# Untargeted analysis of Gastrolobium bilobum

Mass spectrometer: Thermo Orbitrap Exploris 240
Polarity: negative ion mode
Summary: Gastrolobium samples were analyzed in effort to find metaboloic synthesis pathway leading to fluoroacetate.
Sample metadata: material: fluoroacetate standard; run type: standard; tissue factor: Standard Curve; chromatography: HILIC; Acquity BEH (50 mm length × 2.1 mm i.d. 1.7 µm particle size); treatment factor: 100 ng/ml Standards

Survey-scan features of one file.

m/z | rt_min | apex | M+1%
90.9941 | 0.02 | 2.6e4 | -
387.0216 | 0.03 | 2.8e4 | -
227.0546 | 0.03 | 4.2e4 | -
100.9292 | 0.03 | 3.7e4 | -
157.0119 | 0.03 | 2.7e4 | -
229.9084 | 0.04 | 2.5e4 | -
147.0186 | 0.04 | 2.4e4 | -
379.1561 | 0.04 | 3.4e4 | -
187.8610 | 0.04 | 2.9e4 | -
367.9065 | 0.05 | 2.9e4 | -
165.0228 | 0.05 | 2.5e4 | -
174.9263 | 0.05 | 2.4e4 | -
371.8613 | 0.05 | 2.8e4 | -
216.8805 | 0.05 | 2.5e4 | -
192.8407 | 0.05 | 2.5e4 | -
157.0118 | 0.06 | 3.0e4 | -
349.9074 | 0.06 | 2.5e4 | -
331.8575 | 0.06 | 2.5e4 | -
302.8073 | 0.08 | 2.8e4 | -
269.1313 | 0.08 | 2.6e4 | -
253.7939 | 0.08 | 2.9e4 | -
216.8804 | 0.09 | 3.6e4 | -
134.0473 | 0.09 | 3.4e4 | -
371.8613 | 0.09 | 2.4e4 | -
92.9280 | 0.09 | 3.8e4 | -
410.1618 | 0.09 | 3.2e4 | -
91.0241 | 0.10 | 3.0e4 | -
82.0285 | 0.10 | 2.4e4 | -
202.9063 | 0.10 | 3.4e4 | -
231.8993 | 0.11 | 2.4e4 | -
315.8334 | 0.11 | 4.1e4 | -
187.8610 | 0.11 | 2.6e4 | -
384.8965 | 0.11 | 2.3e4 | -
331.8574 | 0.12 | 2.4e4 | -
316.7391 | 0.12 | 3.0e4 | -
272.8833 | 0.12 | 2.4e4 | -
227.0561 | 0.13 | 4.8e4 | -
217.8540 | 0.13 | 2.7e4 | -
349.9076 | 0.13 | 2.4e4 | -
165.0228 | 0.13 | 2.7e4 | -
305.2156 | 0.13 | 3.6e4 | -
206.9217 | 0.14 | 3.0e4 | -
157.8628 | 0.14 | 2.9e4 | -
199.8050 | 0.14 | 3.9e4 | -
197.8079 | 0.14 | 1.1e5 | -
195.8111 | 0.14 | 1.0e5 | -
497.2260 | 0.14 | 4.0e4 | -
265.9506 | 0.14 | 3.2e4 | -
155.8742 | 0.14 | 2.5e4 | -
280.8983 | 0.15 | 8.3e4 | -
259.8163 | 0.15 | 3.9e4 | -
317.8304 | 0.15 | 2.6e4 | -
213.8798 | 0.15 | 2.1e5 | -
247.9602 | 0.15 | 8.2e4 | -
286.9508 | 0.15 | 6.7e4 | -
148.9702 | 0.15 | 5.5e4 | -
316.9480 | 0.15 | 1.0e5 | -
215.8768 | 0.15 | 7.3e4 | -
170.8333 | 0.15 | 4.7e4 | -
84.9907 | 0.15 | 4.1e4 | -
96.0203 | 0.15 | 3.0e4 | -
129.9364 | 0.15 | 2.0e5 | -
316.0175 | 0.15 | 1.8e5 | -
147.9273 | 0.15 | 4.1e4 | -
435.8944 | 0.15 | 3.6e4 | -
168.8364 | 0.15 | 2.4e4 | -
180.9730 | 0.16 | 2.6e5 | -
489.2775 | 0.16 | 2.5e5 | 27
65.2653 | 0.16 | 1.6e5 | -
58.6057 | 0.16 | 1.4e5 | -
202.9289 | 0.16 | 1.3e5 | -
187.0976 | 0.16 | 7.8e4 | -
220.9599 | 0.16 | 7.2e4 | -
168.9894 | 0.16 | 6.8e4 | -
158.9391 | 0.16 | 5.9e4 | -
65.3768 | 0.16 | 5.4e4 | -
200.9529 | 0.16 | 5.3e4 | -
572.4320 | 0.16 | 4.3e4 | -
174.9261 | 0.16 | 4.2e4 | -
286.9120 | 0.16 | 3.7e4 | -
177.9131 | 0.16 | 2.5e4 | -
195.9058 | 0.16 | 1.9e5 | -
601.3612 | 0.16 | 1.8e5 | -
177.9031 | 0.16 | 1.5e5 | -
367.9066 | 0.16 | 1.1e5 | -
461.1160 | 0.16 | 1.1e5 | -
681.2964 | 0.16 | 1.1e5 | 48
235.9535 | 0.16 | 1.1e5 | -
232.9245 | 0.16 | 1.1e5 | -
208.9346 | 0.16 | 9.7e4 | -
173.9574 | 0.16 | 8.7e4 | -
272.8831 | 0.16 | 8.6e4 | -
192.9114 | 0.16 | 8.0e4 | -
491.3745 | 0.16 | 7.7e4 | -
132.9234 | 0.16 | 7.6e4 | -
219.9628 | 0.16 | 7.4e4 | -
188.9498 | 0.16 | 5.5e4 | -
185.0067 | 0.16 | 5.4e4 | -
157.0118 | 0.16 | 5.1e4 | -
558.4172 | 0.16 | 4.2e4 | -
